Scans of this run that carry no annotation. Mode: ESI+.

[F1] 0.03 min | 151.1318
(91.051 19)
(93.068 24)
(94.063 17)
(104.049 21)
(107.074 73)
(115.965 16)
(118.066 20)
(120.080 90)
(122.094 18)
(132.006 38)
(132.074 19)
(132.968 17)
(134.096 290)
(135.104 999)
(136.106 55)
(138.087 20)
(149.115 18)
(151.130 124)

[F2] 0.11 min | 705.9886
(193.989 149)
(337.274 135)
(379.199 128)
(405.180 121)
(459.213 153)
(494.106 112)
(555.866 101)
(558.953 176)
(575.862 101)
(575.972 114)
(582.198 135)
(586.099 151)
(613.223 103)
(644.006 999)
(645.010 146)
(646.024 119)
(648.850 119)
(657.961 107)

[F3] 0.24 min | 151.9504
(94.067 32)
(105.963 22)
(106.062 27)
(107.072 23)
(108.963 33)
(110.008 27)
(119.067 29)
(120.080 85)
(124.024 29)
(132.005 59)
(133.088 25)
(133.960 29)
(134.096 157)
(135.104 527)
(136.108 120)
(137.021 34)
(150.018 28)
(150.127 999)

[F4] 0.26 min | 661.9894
(160.028 84)
(203.051 62)
(232.980 85)
(242.926 71)
(266.071 75)
(272.955 65)
(344.897 78)
(369.175 62)
(373.858 67)
(410.844 65)
(429.996 68)
(486.873 59)
(487.893 70)
(497.842 60)
(619.974 59)
(622.042 64)
(659.981 999)
(661.986 120)

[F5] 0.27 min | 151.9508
(93.072 36)
(95.058 36)
(103.024 44)
(105.062 54)
(106.067 38)
(107.075 47)
(108.082 36)
(110.037 45)
(119.033 46)
(119.076 74)
(120.077 66)
(134.096 150)
(135.031 54)
(135.103 606)
(136.108 143)
(137.112 42)
(149.121 36)
(150.127 999)

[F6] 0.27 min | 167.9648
(98.097 166)
(98.986 146)
(105.958 146)
(107.061 303)
(111.011 204)
(115.007 210)
(121.041 190)
(122.071 510)
(125.986 179)
(134.061 999)
(137.114 212)
(139.064 174)
(139.097 883)
(150.978 152)
(151.948 157)
(152.069 676)
(156.966 152)
(166.107 174)

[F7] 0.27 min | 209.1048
(97.973 133)
(110.073 336)
(115.036 259)
(121.037 129)
(124.971 208)
(134.025 127)
(135.032 235)
(136.083 214)
(151.085 140)
(166.060 188)
(168.957 172)
(175.055 138)
(181.105 354)
(186.969 204)
(189.059 142)
(192.077 241)
(207.089 152)
(209.103 999)

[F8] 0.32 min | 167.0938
(103.022 285)
(107.975 131)
(112.027 396)
(113.033 626)
(113.075 145)
(116.992 131)
(118.010 140)
(123.053 269)
(123.079 122)
(124.051 138)
(125.063 163)
(131.026 124)
(139.096 638)
(140.096 174)
(145.024 163)
(152.073 145)
(165.141 258)
(167.092 999)

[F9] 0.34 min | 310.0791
(96.005 115)
(98.976 118)
(113.031 172)
(131.003 222)
(140.068 109)
(153.040 141)
(159.029 190)
(174.039 999)
(179.053 113)
(187.115 156)
(205.015 115)
(210.009 149)
(221.033 222)
(275.998 141)
(280.183 154)
(284.879 122)
(287.010 156)
(290.978 116)

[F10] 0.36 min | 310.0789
(131.000 85)
(137.041 94)
(149.013 135)
(150.980 93)
(153.022 58)
(159.028 128)
(174.038 999)
(175.039 81)
(178.958 53)
(186.080 60)
(192.999 84)
(228.042 52)
(263.010 128)
(276.127 51)
(281.014 54)
(299.025 51)
(301.034 63)
(308.133 57)

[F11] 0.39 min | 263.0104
(110.033 298)
(111.038 148)
(135.072 152)
(136.016 192)
(137.046 695)
(141.066 240)
(150.977 304)
(152.054 192)
(153.040 999)
(153.983 163)
(165.010 150)
(168.991 215)
(174.992 350)
(182.021 146)
(193.004 146)
(208.972 150)
(211.013 186)
(227.010 231)

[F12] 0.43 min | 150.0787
(96.075 41)
(108.045 75)
(109.080 41)
(110.033 112)
(119.037 45)
(120.079 97)
(121.052 41)
(123.067 55)
(132.008 44)
(133.030 71)
(134.097 276)
(135.031 51)
(135.059 45)
(135.104 817)
(136.012 61)
(136.109 83)
(148.055 41)
(150.077 999)

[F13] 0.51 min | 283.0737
(132.100 171)
(135.031 78)
(136.032 51)
(152.056 999)
(153.041 89)
(153.057 97)
(155.010 49)
(155.080 340)
(199.170 51)
(211.144 52)
(213.060 51)
(229.056 49)
(239.211 50)
(243.031 56)
(257.014 49)
(276.051 49)
(281.152 54)
(283.070 196)

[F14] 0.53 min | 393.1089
(149.024 165)
(153.049 120)
(165.054 102)
(207.072 221)
(209.078 153)
(229.050 185)
(239.032 599)
(239.082 109)
(241.055 129)
(257.044 999)
(259.057 159)
(275.059 196)
(276.050 107)
(295.032 106)
(341.096 106)
(368.727 112)
(377.130 118)
(393.106 99)

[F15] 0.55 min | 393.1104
(150.017 118)
(155.079 167)
(193.025 138)
(207.073 169)
(208.063 109)
(212.053 112)
(230.090 125)
(234.084 118)
(239.032 668)
(240.036 174)
(247.062 161)
(257.043 999)
(258.048 141)
(273.017 130)
(275.055 550)
(333.152 109)
(349.063 118)
(350.100 123)

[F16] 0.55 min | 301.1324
(110.068 208)
(127.088 98)
(131.003 98)
(136.077 182)
(155.079 297)
(163.971 98)
(177.060 162)
(183.008 97)
(195.088 104)
(199.091 106)
(237.994 104)
(239.029 150)
(239.233 93)
(252.042 93)
(253.970 106)
(254.002 123)
(275.055 175)
(301.129 999)

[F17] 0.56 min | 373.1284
(155.081 295)
(157.078 127)
(162.029 139)
(177.001 129)
(217.059 181)
(218.056 261)
(219.048 478)
(221.040 201)
(221.087 393)
(235.063 329)
(237.058 438)
(238.066 194)
(276.065 138)
(296.106 154)
(327.128 132)
(339.001 132)
(371.129 695)
(373.125 999)

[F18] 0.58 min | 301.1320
(109.098 156)
(110.069 264)
(127.094 196)
(146.062 353)
(147.064 207)
(155.081 999)
(156.085 467)
(165.981 153)
(166.058 224)
(169.045 156)
(173.138 184)
(176.115 153)
(189.160 153)
(194.091 153)
(226.968 153)
(257.040 212)
(273.142 210)
(277.019 292)

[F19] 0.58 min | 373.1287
(147.069 73)
(155.082 204)
(174.992 70)
(211.037 80)
(219.051 82)
(221.087 999)
(222.089 144)
(229.050 119)
(229.101 72)
(235.063 123)
(237.065 153)
(239.040 90)
(269.938 79)
(298.121 80)
(309.991 82)
(353.126 76)
(371.130 171)
(373.124 660)

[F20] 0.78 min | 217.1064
(107.052 106)
(108.041 100)
(112.988 124)
(114.964 72)
(119.072 120)
(128.986 84)
(131.001 75)
(160.025 79)
(160.095 81)
(174.989 91)
(176.969 81)
(177.104 133)
(190.122 84)
(192.039 124)
(204.130 99)
(215.086 88)
(215.121 104)
(217.103 999)

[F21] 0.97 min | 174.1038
(112.952 96)
(112.990 90)
(128.050 101)
(128.077 122)
(130.964 100)
(131.001 96)
(131.066 91)
(132.002 145)
(132.064 91)
(134.957 91)
(135.108 95)
(146.994 88)
(148.984 90)
(150.016 147)
(150.985 103)
(155.000 100)
(157.043 90)
(174.100 999)

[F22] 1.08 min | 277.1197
(107.048 362)
(114.051 108)
(119.050 115)
(129.062 111)
(136.011 122)
(136.077 434)
(147.048 109)
(152.014 113)
(164.035 117)
(171.074 172)
(172.066 108)
(201.107 115)
(204.924 113)
(213.074 120)
(231.111 161)
(239.085 111)
(253.095 160)
(277.117 999)

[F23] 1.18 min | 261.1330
(84.962 500)
(122.068 999)
(142.023 482)
(150.128 421)
(153.132 517)
(160.988 508)
(167.080 587)
(175.060 421)
(191.086 508)
(198.096 561)
(200.011 429)
(213.082 552)
(215.183 421)
(219.110 500)
(222.187 508)
(238.028 622)
(259.147 534)
(259.201 473)

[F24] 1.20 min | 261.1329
(107.050 91)
(118.926 120)
(119.063 120)
(136.079 96)
(137.046 96)
(141.068 124)
(157.073 107)
(163.037 118)
(169.072 107)
(170.059 107)
(173.117 89)
(174.992 120)
(201.099 96)
(211.022 146)
(212.079 115)
(215.936 89)
(245.086 109)
(261.132 999)

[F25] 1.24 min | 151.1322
(106.064 126)
(109.009 102)
(114.954 110)
(120.082 156)
(122.065 67)
(128.019 93)
(128.986 91)
(132.003 58)
(132.080 104)
(134.036 52)
(134.097 670)
(135.104 999)
(136.109 123)
(136.178 50)
(151.129 373)

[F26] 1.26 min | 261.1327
(88.970 168)
(128.986 146)
(135.084 152)
(145.017 148)
(150.062 130)
(170.056 132)
(183.067 137)
(204.067 141)
(215.070 130)
(217.090 150)
(232.051 162)
(233.089 130)
(239.085 175)
(247.159 155)
(259.079 139)
(259.113 264)
(259.252 157)
(261.130 999)

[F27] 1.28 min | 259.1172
(109.073 93)
(122.050 129)
(127.011 86)
(144.084 85)
(150.135 120)
(158.062 98)
(171.107 90)
(172.008 111)
(173.159 88)
(176.091 96)
(188.026 86)
(191.934 88)
(197.114 91)
(215.136 90)
(225.092 101)
(226.060 136)
(243.093 126)
(259.113 999)

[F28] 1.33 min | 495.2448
(133.953 75)
(185.022 102)
(209.075 66)
(210.976 67)
(257.085 207)
(259.114 999)
(259.161 69)
(260.116 83)
(261.114 101)
(264.133 173)
(280.091 66)
(316.116 99)
(326.102 64)
(344.113 107)
(394.088 70)
(451.062 70)
(453.045 63)
(457.057 64)

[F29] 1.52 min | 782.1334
(91.059 22)
(117.071 16)
(142.070 21)
(143.074 20)
(144.080 999)
(145.083 173)
(161.106 481)
(162.110 106)
(405.917 18)
(431.067 21)
(501.026 17)
(507.421 20)
(580.437 20)
(622.023 258)
(623.027 72)
(624.043 20)
(657.858 20)
(756.992 24)

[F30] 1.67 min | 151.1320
(103.052 89)
(108.024 86)
(110.973 91)
(114.981 78)
(118.965 80)
(121.029 96)
(123.024 83)
(128.981 76)
(131.032 108)
(132.007 92)
(134.096 559)
(134.934 76)
(135.104 999)
(136.110 164)
(140.035 104)
(141.035 99)
(148.110 75)
(149.040 79)

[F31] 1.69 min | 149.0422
(103.054 54)
(105.031 86)
(106.004 62)
(110.057 86)
(120.079 93)
(122.079 76)
(124.014 76)
(128.019 152)
(130.066 63)
(130.999 61)
(132.002 150)
(133.029 85)
(133.057 86)
(134.096 405)
(135.104 999)
(136.108 65)
(136.158 80)
(139.031 93)

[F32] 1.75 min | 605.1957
(181.008 125)
(272.922 153)
(317.079 516)
(318.078 205)
(335.088 547)
(336.091 266)
(343.219 127)
(345.077 999)
(346.073 130)
(349.022 181)
(349.067 165)
(353.008 125)
(359.092 122)
(362.063 127)
(363.088 928)
(365.094 141)
(406.110 125)
(533.062 127)

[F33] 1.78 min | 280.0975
(107.050 183)
(147.112 198)
(151.112 171)
(155.082 171)
(159.007 177)
(160.053 186)
(167.085 174)
(199.032 207)
(207.195 174)
(226.168 204)
(230.018 189)
(237.120 210)
(241.025 192)
(245.089 225)
(248.165 189)
(259.079 231)
(278.241 177)
(280.095 999)

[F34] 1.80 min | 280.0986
(98.057 410)
(165.021 395)
(185.998 462)
(201.039 440)
(202.020 425)
(208.998 432)
(212.062 470)
(217.093 425)
(219.018 388)
(219.110 507)
(223.100 492)
(227.241 500)
(233.131 432)
(236.085 477)
(238.252 403)
(241.105 410)
(259.092 500)
(261.121 999)

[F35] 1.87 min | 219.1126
(98.978 785)
(131.003 628)
(133.052 728)
(167.080 999)
(170.995 514)
(175.034 742)
(180.139 885)
(185.020 928)
(193.003 771)

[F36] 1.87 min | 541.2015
(197.127 59)
(257.100 59)
(283.104 999)
(284.107 120)
(299.068 122)
(300.071 54)
(317.078 199)
(318.083 52)
(335.090 150)
(336.094 30)
(342.049 25)
(345.075 136)
(346.073 27)
(346.160 132)
(346.661 47)
(347.158 20)
(363.086 146)
(364.084 38)

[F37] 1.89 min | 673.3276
(253.085 90)
(261.120 71)
(271.095 57)
(280.095 276)
(281.079 501)
(289.108 68)
(299.091 999)
(300.094 159)
(317.101 698)
(318.108 136)
(378.158 102)
(410.154 62)
(477.201 673)
(478.203 171)
(479.206 58)
(495.210 682)
(496.214 127)
(497.214 52)

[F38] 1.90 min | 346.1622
(136.116 220)
(145.044 165)
(193.024 422)
(197.128 521)
(223.014 162)
(223.054 189)
(237.110 175)
(247.019 199)
(248.099 170)
(257.105 999)
(258.105 313)
(266.115 327)
(280.070 170)
(281.083 252)
(298.045 162)
(317.080 839)
(318.088 234)
(335.088 494)

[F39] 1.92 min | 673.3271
(271.099 116)
(280.095 759)
(281.081 549)
(299.090 795)
(300.091 127)
(317.100 999)
(335.091 125)
(378.155 97)
(410.153 470)
(410.653 203)
(411.157 140)
(413.267 112)
(467.219 123)
(477.199 909)
(478.207 168)
(479.211 107)
(495.209 769)
(496.214 203)

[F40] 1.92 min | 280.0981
(94.980 132)
(107.048 142)
(136.074 205)
(163.025 138)
(168.051 140)
(168.190 124)
(175.015 228)
(179.123 130)
(182.075 119)
(183.062 126)
(185.055 155)
(200.014 124)
(211.030 180)
(234.108 243)
(243.118 134)
(253.076 136)
(278.254 128)
(280.097 999)

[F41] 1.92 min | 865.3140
(299.068 444)
(317.081 325)
(319.078 79)
(333.053 91)
(335.091 401)
(336.089 98)
(345.075 999)
(346.081 237)
(347.085 85)
(349.063 74)
(363.084 935)
(364.086 264)
(405.070 86)
(559.186 338)
(560.184 176)
(605.188 985)
(606.193 435)
(607.184 142)

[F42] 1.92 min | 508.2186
(136.073 64)
(155.082 71)
(166.995 50)
(254.091 45)
(261.123 197)
(262.124 58)
(280.095 999)
(281.097 68)
(282.100 65)
(299.070 56)
(312.977 43)
(317.077 124)
(331.219 43)
(335.088 169)
(410.151 101)
(410.657 105)
(413.665 44)
(492.158 96)

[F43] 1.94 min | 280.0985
(107.052 128)
(113.068 91)
(127.085 108)
(128.001 88)
(135.029 95)
(136.075 125)
(172.074 104)
(175.001 172)
(177.051 92)
(193.020 143)
(197.131 113)
(201.107 107)
(212.072 92)
(219.111 123)
(234.114 153)
(236.076 100)
(261.125 290)
(280.096 999)

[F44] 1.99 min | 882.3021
(315.038 147)
(319.035 154)
(331.053 182)
(333.053 613)
(335.087 161)
(361.047 732)
(362.061 842)
(363.074 232)
(380.073 990)
(381.077 241)
(495.606 145)
(575.156 456)
(577.164 213)
(579.157 246)
(614.135 150)
(622.174 999)
(623.184 283)
(624.173 285)

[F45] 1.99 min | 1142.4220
(283.108 83)
(317.081 61)
(335.088 55)
(362.063 937)
(363.068 100)
(364.070 65)
(380.075 999)
(381.077 394)
(382.079 54)
(495.115 51)
(559.185 75)
(622.180 876)
(623.180 385)
(624.174 107)
(626.177 60)
(882.296 93)
(883.291 93)
(884.304 86)

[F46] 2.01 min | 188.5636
(95.974 102)
(107.048 296)
(128.047 102)
(134.092 170)
(143.068 118)
(143.996 105)
(146.057 130)
(149.899 105)
(150.037 180)
(152.999 113)
(154.055 112)
(159.041 120)
(162.056 107)
(165.027 97)
(167.971 123)
(168.046 416)
(177.025 120)
(177.054 999)

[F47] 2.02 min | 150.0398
(116.968 79)
(120.080 305)
(132.007 142)
(134.096 430)
(135.102 999)
(136.109 110)
(148.104 102)

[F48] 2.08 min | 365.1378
(183.116 130)
(196.062 128)
(197.131 125)
(229.044 156)
(235.069 139)
(299.094 139)
(299.121 130)
(303.062 170)
(304.077 128)
(307.205 135)
(321.109 125)
(322.116 142)
(323.231 132)
(337.124 128)
(346.074 177)
(362.994 149)
(363.112 200)
(365.135 999)

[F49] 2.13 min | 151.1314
(66.017 92)
(91.055 110)
(105.058 101)
(106.062 133)
(108.080 137)
(110.082 101)
(111.013 106)
(120.078 236)
(121.082 92)
(122.094 117)
(132.003 146)
(133.008 101)
(134.094 148)
(135.104 999)
(136.105 256)
(136.857 90)
(139.066 101)
(151.130 491)

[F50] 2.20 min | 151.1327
(91.053 71)
(110.008 170)
(116.975 81)
(120.079 189)
(123.114 89)
(124.017 73)
(128.981 93)
(132.004 94)
(132.055 156)
(133.029 120)
(134.095 391)
(134.943 98)
(135.103 999)
(136.111 44)
(136.137 56)
(137.107 106)
(138.092 91)

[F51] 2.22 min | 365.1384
(107.964 144)
(124.004 120)
(137.959 120)
(193.991 109)
(206.079 126)
(223.078 115)
(235.071 135)
(267.250 111)
(273.932 111)
(281.078 111)
(297.207 124)
(306.964 113)
(318.113 168)
(327.222 113)
(328.938 140)
(332.096 142)
(341.232 113)
(365.133 999)

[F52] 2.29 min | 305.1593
(112.990 71)
(153.100 80)
(198.045 72)
(202.948 67)
(215.145 69)
(227.138 90)
(229.192 72)
(250.868 65)
(257.246 82)
(264.135 94)
(266.961 72)
(269.229 75)
(273.124 76)
(274.066 83)
(275.139 87)
(276.166 65)
(303.085 85)
(305.156 999)

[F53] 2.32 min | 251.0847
(148.101 71)
(166.941 69)
(170.046 73)
(174.040 72)
(181.024 72)
(189.031 104)
(189.059 65)
(194.946 67)
(197.086 80)
(203.118 81)
(209.070 65)
(213.051 97)
(227.142 87)
(231.123 75)
(232.111 77)
(249.068 90)
(249.123 90)
(251.081 999)

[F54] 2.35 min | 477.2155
(227.141 11)
(249.120 112)
(250.124 34)
(251.082 999)
(251.186 10)
(252.084 114)
(253.080 21)
(257.083 12)
(267.131 22)
(269.092 12)
(285.056 11)
(291.081 15)
(309.119 11)

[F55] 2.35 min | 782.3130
(259.115 119)
(285.060 187)
(301.079 117)
(303.066 180)
(317.014 121)
(319.122 115)
(330.041 264)
(348.052 999)
(356.077 115)
(366.066 196)
(390.069 125)
(537.994 115)
(553.552 178)
(554.629 117)
(556.172 282)
(558.134 297)
(559.130 222)
(767.946 126)

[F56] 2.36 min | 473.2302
(114.057 120)
(169.022 124)
(181.094 180)
(221.101 131)
(233.034 175)
(245.100 193)
(249.120 796)
(251.081 999)
(267.129 177)
(269.087 157)
(285.055 201)
(291.071 167)
(293.077 144)
(303.063 128)
(309.086 151)
(469.225 128)
(471.216 159)
(473.227 170)

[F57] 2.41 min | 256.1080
(103.076 647)
(110.092 761)
(113.005 999)
(126.102 715)
(135.078 693)
(143.009 738)
(152.146 772)
(183.068 704)
(187.996 727)
(190.975 874)
(196.045 658)
(197.066 772)
(198.057 806)
(202.127 693)
(213.068 715)
(213.941 795)
(217.041 693)
(224.101 931)

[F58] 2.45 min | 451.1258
(126.089 91)
(144.909 91)
(187.083 127)
(205.922 91)
(206.128 127)
(221.073 123)
(225.122 100)
(251.139 144)
(253.092 115)
(259.042 161)
(259.108 125)
(278.985 134)
(331.176 91)
(341.240 151)
(343.033 97)
(393.014 129)
(401.244 138)
(451.120 999)

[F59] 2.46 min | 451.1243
(151.034 118)
(181.048 123)
(218.948 103)
(221.029 114)
(239.079 179)
(253.076 151)
(257.027 103)
(331.167 135)
(332.173 129)
(348.160 116)
(353.068 125)
(354.922 114)
(362.073 105)
(365.220 105)
(371.165 125)
(405.160 107)
(438.065 142)
(451.119 999)

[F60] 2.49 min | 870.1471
(180.938 126)
(206.920 115)
(222.902 145)
(226.132 115)
(248.108 111)
(249.116 306)
(382.998 154)
(435.848 115)
(503.100 108)
(527.014 134)
(574.082 145)
(588.090 124)
(593.959 113)
(622.034 152)
(644.011 999)
(645.005 113)
(649.904 156)
(694.190 115)

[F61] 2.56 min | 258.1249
(107.048 126)
(120.079 298)
(135.119 117)
(139.048 111)
(148.099 136)
(150.043 111)
(177.998 136)
(181.083 181)
(183.968 124)
(186.058 113)
(186.092 164)
(213.042 132)
(217.111 124)
(229.093 145)
(230.128 139)
(231.108 117)
(233.122 128)
(258.122 999)

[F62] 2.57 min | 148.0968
(106.004 200)
(120.078 103)
(121.080 48)
(122.015 46)
(122.059 77)
(132.004 170)
(134.095 147)
(135.103 999)
(136.911 123)
(139.067 69)

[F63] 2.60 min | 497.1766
(181.092 213)
(219.042 263)
(236.018 109)
(237.053 288)
(255.067 269)
(259.099 111)
(267.045 398)
(267.072 135)
(268.048 279)
(269.045 148)
(285.057 410)
(303.070 731)
(313.052 456)
(315.052 109)
(331.061 999)
(332.067 114)
(333.064 154)
(469.174 168)

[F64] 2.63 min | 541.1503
(181.098 62)
(219.046 111)
(237.054 70)
(255.063 133)
(267.047 438)
(285.058 547)
(286.061 129)
(303.067 578)
(304.070 165)
(310.115 96)
(311.109 56)
(313.050 244)
(331.062 298)
(332.065 70)
(349.069 57)
(495.139 999)
(496.139 203)
(497.136 124)

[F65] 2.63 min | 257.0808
(108.996 98)
(119.028 113)
(120.942 99)
(128.034 185)
(149.001 107)
(169.136 116)
(181.067 110)
(181.096 999)
(209.070 102)
(219.048 131)
(224.185 104)
(229.097 99)
(234.047 114)
(237.052 159)
(244.087 104)
(249.084 104)
(255.065 116)
(257.078 406)

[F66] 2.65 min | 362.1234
(153.102 95)
(181.063 105)
(181.097 999)
(182.101 146)
(200.066 108)
(219.043 121)
(237.053 113)
(248.070 320)
(255.066 171)
(257.079 945)
(258.079 170)
(259.074 153)
(266.077 100)
(267.050 124)
(273.072 167)
(285.054 252)
(291.069 120)
(303.064 231)

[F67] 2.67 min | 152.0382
(105.058 80)
(110.011 90)
(110.975 121)
(116.934 96)
(117.059 96)
(120.082 118)
(127.009 85)
(128.047 72)
(132.000 87)
(133.004 82)
(134.096 251)
(135.103 999)
(135.925 82)
(136.107 109)
(137.100 96)
(148.113 82)
(150.018 77)
(150.128 983)

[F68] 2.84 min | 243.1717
(97.059 114)
(130.969 149)
(136.051 186)
(138.073 114)
(146.118 205)
(169.134 259)
(183.919 135)
(187.066 107)
(195.149 245)
(196.062 156)
(201.059 142)
(205.902 144)
(210.150 149)
(221.031 151)
(225.107 168)
(227.136 114)
(241.151 105)
(243.168 999)

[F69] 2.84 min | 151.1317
(107.081 51)
(110.975 68)
(112.002 70)
(112.995 92)
(116.925 73)
(120.079 106)
(121.082 85)
(122.085 81)
(128.984 58)
(132.004 119)
(133.045 88)
(134.096 279)
(135.104 999)
(136.105 81)
(146.030 63)
(148.982 68)
(149.113 56)
(151.131 144)

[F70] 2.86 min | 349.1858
(98.099 60)
(111.090 73)
(187.058 80)
(210.075 70)
(257.063 198)
(261.130 55)
(267.114 62)
(275.070 66)
(276.069 128)
(287.103 57)
(293.079 62)
(300.068 66)
(303.061 134)
(309.010 89)
(318.998 60)
(321.074 109)
(327.038 55)
(349.181 999)

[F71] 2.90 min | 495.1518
(175.073 50)
(195.061 50)
(239.086 53)
(265.103 61)
(272.925 56)
(287.145 46)
(309.126 47)
(322.023 46)
(324.029 51)
(327.136 57)
(341.240 48)
(375.195 428)
(376.196 80)
(420.909 48)
(432.998 52)
(447.100 64)
(477.208 57)
(495.146 999)

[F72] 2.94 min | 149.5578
(80.990 95)
(93.054 90)
(94.065 50)
(108.082 40)
(116.049 46)
(119.074 69)
(120.081 167)
(122.096 89)
(124.017 96)
(126.998 86)
(128.005 90)
(132.000 158)
(134.097 142)
(135.102 999)
(136.108 89)
(137.111 99)
(141.975 66)

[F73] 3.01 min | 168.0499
(89.034 193)
(103.056 202)
(108.035 241)
(109.048 197)
(111.982 171)
(115.054 999)
(116.052 223)
(117.054 175)
(120.079 254)
(121.074 175)
(125.987 237)
(142.064 337)
(145.051 254)
(154.943 223)
(155.045 215)
(155.079 267)
(166.022 245)
(168.047 968)

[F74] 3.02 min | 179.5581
(103.055 133)
(112.007 120)
(128.044 353)
(130.066 133)
(131.051 125)
(135.024 164)
(136.035 136)
(137.050 131)
(141.062 129)
(145.048 127)
(150.036 334)
(153.135 131)
(154.062 120)
(159.043 446)
(168.048 954)
(169.054 148)
(177.013 133)
(177.054 999)

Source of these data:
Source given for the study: mixed oral bacterial isolates
Acquired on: maXis
Preparation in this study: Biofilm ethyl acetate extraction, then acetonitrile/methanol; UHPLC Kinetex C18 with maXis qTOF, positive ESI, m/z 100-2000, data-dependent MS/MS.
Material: biofilm extract
Study: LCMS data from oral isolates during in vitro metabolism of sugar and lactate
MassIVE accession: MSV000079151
